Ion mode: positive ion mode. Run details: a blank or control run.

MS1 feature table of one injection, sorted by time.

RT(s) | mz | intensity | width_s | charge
1009 | 221.017 | 7.1e3 | 17 | -
1011 | 125.060 | 1.0e4 | 20 | -
1011 | 143.107 | 9.1e3 | 58 | -
1011 | 111.117 | 8.1e3 | 16 | -
1011 | 174.120 | 6.9e3 | 20 | -
1013 | 100.112 | 1.1e5 | 22 | -
1013 | 118.082 | 2.7e4 | 52 | -
1013 | 106.046 | 1.0e4 | 17 | -
1013 | 153.077 | 1.0e4 | 39 | -
1013 | 145.019 | 9.3e3 | 14 | -
1013 | 218.949 | 9.1e3 | 74 | -
1015 | 123.081 | 2.3e4 | 18 | -
1015 | 134.096 | 1.0e4 | 18 | -
1017 | 155.107 | 4.2e4 | 114 | -
1017 | 118.091 | 2.6e4 | 43 | -
1017 | 150.051 | 1.0e4 | 68 | -
1019 | 122.081 | 1.1e5 | 15 | -
1019 | 135.102 | 5.1e4 | 235 | -
1019 | 173.100 | 1.4e4 | 140 | -
1019 | 89.060 | 1.3e4 | 39 | -
1019 | 226.180 | 9.6e3 | 54 | -
1019 | 198.185 | 8.1e3 | 17 | -
1019 | 219.174 | 8.1e3 | 23 | -
1019 | 229.143 | 7.5e3 | 18 | -
1019 | 401.247 | 6.7e3 | 19 | -
1021 | 118.065 | 3.1e4 | 146 | -
1021 | 203.956 | 2.1e4 | 130 | -
1021 | 119.085 | 1.5e4 | 58 | -
1021 | 85.040 | 9.9e3 | 29 | -
1021 | 173.092 | 9.6e3 | 25 | -
1021 | 171.138 | 8.3e3 | 17 | -
1021 | 297.960 | 7.4e3 | 15 | -
1021 | 140.034 | 7.2e3 | 13 | -
1023 | 124.041 | 2.4e4 | 50 | -
1023 | 171.120 | 1.1e4 | 11 | -
1023 | 156.040 | 1.0e4 | 31 | -
1023 | 150.077 | 9.5e3 | 43 | -
1023 | 684.201 | 9.1e3 | 22 | -
1023 | 215.102 | 7.7e3 | 13 | -
1025 | 177.055 | 9.4e3 | 31 | -
1025 | 163.029 | 8.5e3 | 17 | -
1025 | 268.893 | 8.0e3 | 42 | -
1027 | 151.123 | 1.3e4 | 272 | -
1027 | 142.061 | 1.2e4 | 25 | -
1027 | 183.993 | 1.1e4 | 46 | -
1027 | 124.059 | 1.1e4 | 104 | -
1029 | 119.118 | 1.5e4 | 329 | -
1029 | 120.066 | 1.0e4 | 19 | -
1029 | 151.112 | 1.0e4 | 62 | -
1031 | 105.043 | 1.2e5 | 52 | -
1031 | 134.081 | 1.2e4 | 146 | -
1031 | 98.060 | 1.2e4 | 29 | -
1031 | 114.055 | 1.2e4 | 29 | -
1031 | 227.067 | 8.8e3 | 33 | -
1034 | 122.081 | 1.1e5 | 25 | -
1034 | 115.095 | 6.7e4 | 379 | -
1034 | 124.097 | 2.1e4 | 454 | -
1034 | 185.165 | 1.0e4 | 15 | -
1034 | 199.108 | 1.0e4 | 95 | -
1035 | 123.081 | 2.8e4 | 21 | -
1035 | 113.060 | 1.0e4 | 44 | -
1035 | 212.108 | 8.9e3 | 17 | -
1037 | 206.102 | 1.3e4 | 66 | -
1037 | 365.206 | 1.2e4 | 60 | -
1037 | 147.055 | 1.1e4 | 17 | -
1037 | 168.113 | 1.1e4 | 122 | -
1037 | 258.206 | 1.0e4 | 58 | -
1037 | 174.121 | 9.6e3 | 19 | -
1037 | 111.044 | 9.4e3 | 23 | -
1037 | 133.097 | 9.3e3 | 21 | -
1037 | 274.057 | 8.6e3 | 29 | -
1039 | 250.051 | 6.6e4 | 444 | -
1039 | 200.147 | 1.7e4 | 103 | -
1039 | 185.092 | 1.4e4 | 449 | -
1039 | 192.102 | 8.3e3 | 52 | -
1039 | 190.107 | 7.8e3 | 25 | -
1042 | 120.972 | 2.3e4 | 233 | -
1042 | 84.058 | 1.8e4 | 207 | -
1042 | 134.096 | 1.2e4 | 194 | -
1042 | 149.128 | 1.1e4 | 103 | -
1042 | 179.064 | 1.1e4 | 25 | -
1042 | 196.017 | 9.8e3 | 27 | -
1042 | 130.061 | 8.7e3 | 17 | -
1044 | 182.154 | 1.9e4 | 44 | -
1044 | 91.055 | 1.7e4 | 29 | -
1044 | 197.117 | 1.2e4 | 31 | -
1044 | 210.100 | 1.1e4 | 21 | -
1044 | 537.165 | 1.1e4 | 66 | -
1044 | 162.091 | 1.0e4 | 21 | -
1044 | 111.081 | 9.9e3 | 50 | -
1044 | 215.102 | 8.4e3 | 29 | -
1046 | 182.118 | 1.3e4 | 48 | -
1046 | 159.157 | 1.3e4 | 21 | -
1046 | 139.112 | 1.3e4 | 176 | -
1046 | 197.153 | 1.1e4 | 46 | -
1046 | 179.118 | 1.0e4 | 73 | -
1046 | 185.154 | 8.7e3 | 23 | -
1048 | 151.096 | 1.1e5 | 88 | 1
1048 | 118.123 | 4.7e4 | 67 | -
1048 | 103.123 | 2.6e4 | 69 | -
1048 | 103.131 | 1.5e4 | 267 | -
1048 | 250.987 | 1.2e4 | 110 | -
1048 | 203.223 | 1.1e4 | 42 | -
1048 | 223.169 | 1.0e4 | 35 | -
1048 | 119.061 | 9.1e3 | 27 | -
1050 | 100.112 | 1.2e5 | 37 | -
1050 | 189.160 | 1.2e4 | 79 | -
1050 | 177.055 | 8.3e3 | 29 | -
1050 | 162.984 | 7.7e3 | 8 | -
1052 | 135.076 | 8.0e4 | 177 | -
1052 | 118.083 | 2.5e4 | 42 | -
1052 | 227.139 | 1.6e4 | 162 | -
1052 | 126.077 | 1.4e4 | 115 | -
1052 | 163.075 | 1.2e4 | 19 | -
1052 | 210.134 | 8.5e3 | 21 | -
1054 | 222.148 | 1.2e4 | 13 | -
1054 | 226.143 | 9.7e3 | 29 | -
1054 | 82.014 | 7.2e3 | 23 | -
1056 | 144.081 | 1.5e4 | 201 | -
1056 | 196.170 | 7.5e3 | 15 | -
1056 | 178.086 | 7.1e3 | 15 | -
1058 | 236.072 | 1.4e4 | 79 | -
1058 | 300.264 | 1.1e4 | 21 | -
1060 | 118.091 | 3.1e4 | 44 | -
1060 | 212.105 | 2.7e4 | 58 | -
1060 | 118.093 | 1.3e4 | 23 | -
1060 | 238.180 | 1.1e4 | 46 | -
1060 | 280.162 | 9.1e3 | 8 | -
1063 | 89.035 | 8.4e4 | 165 | -
1063 | 143.107 | 1.1e4 | 21 | -
1063 | 184.920 | 7.5e3 | 23 | -
1065 | 127.062 | 8.2e4 | 33 | -
1065 | 212.105 | 2.6e4 | 33 | -
1065 | 87.092 | 1.7e4 | 137 | -
1065 | 133.086 | 1.2e4 | 55 | -
1065 | 110.105 | 1.1e4 | 23 | -
1065 | 228.159 | 8.3e3 | 21 | -
1067 | 118.091 | 2.6e4 | 38 | -
1067 | 203.081 | 1.3e4 | 251 | -
1067 | 280.263 | 1.3e4 | 54 | -
1067 | 127.075 | 1.2e4 | 21 | -
1067 | 266.232 | 1.1e4 | 90 | -
1067 | 243.218 | 1.0e4 | 40 | -
1067 | 218.949 | 1.0e4 | 15 | -
1067 | 163.086 | 1.0e4 | 31 | -
1067 | 244.154 | 9.9e3 | 11 | -
1067 | 196.017 | 9.3e3 | 40 | -
1067 | 105.074 | 7.7e3 | 27 | -
1067 | 85.040 | 7.6e3 | 17 | -
1069 | 198.124 | 9.9e3 | 15 | -
1071 | 429.278 | 1.0e4 | 17 | -
1073 | 191.128 | 1.0e4 | 44 | -
1075 | 170.154 | 8.9e3 | 31 | -
1077 | 100.076 | 7.6e4 | 405 | -
1077 | 127.075 | 1.3e4 | 17 | -
1077 | 159.121 | 1.3e4 | 69 | -
1077 | 221.017 | 1.1e4 | 34 | -
1077 | 142.061 | 1.0e4 | 23 | -
1077 | 148.076 | 9.1e3 | 25 | -
1077 | 168.065 | 8.3e3 | 23 | -
1079 | 212.084 | 2.0e4 | 27 | -
1079 | 206.102 | 1.5e4 | 65 | -
1079 | 197.153 | 1.4e4 | 19 | -
1079 | 119.061 | 1.1e4 | 17 | -
1079 | 208.154 | 1.0e4 | 46 | -
1079 | 275.091 | 1.0e4 | 38 | -
1079 | 274.056 | 8.8e3 | 10 | -
1079 | 140.011 | 8.0e3 | 17 | -
1081 | 163.029 | 1.2e4 | 17 | -
1081 | 164.971 | 1.1e4 | 71 | -
1081 | 111.081 | 1.1e4 | 17 | -
1083 | 88.051 | 1.2e5 | 112 | -
1083 | 114.055 | 1.1e4 | 33 | -
1083 | 229.118 | 8.7e3 | 13 | -
1083 | 154.049 | 7.5e3 | 11 | -
1086 | 684.202 | 1.3e4 | 50 | -
1086 | 272.222 | 1.0e4 | 35 | -
1086 | 247.096 | 1.0e4 | 50 | -
1086 | 181.993 | 9.6e3 | 27 | -
1088 | 127.061 | 6.6e4 | 19 | -
1088 | 219.174 | 1.3e4 | 38 | -
1088 | 537.165 | 1.1e4 | 63 | -
1090 | 211.133 | 1.5e4 | 95 | -
1090 | 146.060 | 1.0e4 | 67 | -
1090 | 139.095 | 1.0e4 | 19 | -
1090 | 227.211 | 1.0e4 | 23 | -
1090 | 246.170 | 9.6e3 | 128 | -
1090 | 134.060 | 9.3e3 | 23 | -
1090 | 199.096 | 8.8e3 | 50 | -
1090 | 222.950 | 8.4e3 | 13 | -
1092 | 122.081 | 1.2e5 | 61 | -
1092 | 124.041 | 2.7e4 | 48 | -
1092 | 147.113 | 1.9e4 | 50 | -
1092 | 190.144 | 1.2e4 | 117 | -
1092 | 151.112 | 1.1e4 | 42 | -
1092 | 186.222 | 1.1e4 | 13 | -
1092 | 232.154 | 1.0e4 | 65 | -
1092 | 147.055 | 9.8e3 | 27 | -
1092 | 192.102 | 8.4e3 | 15 | -
1092 | 110.105 | 7.9e3 | 15 | -
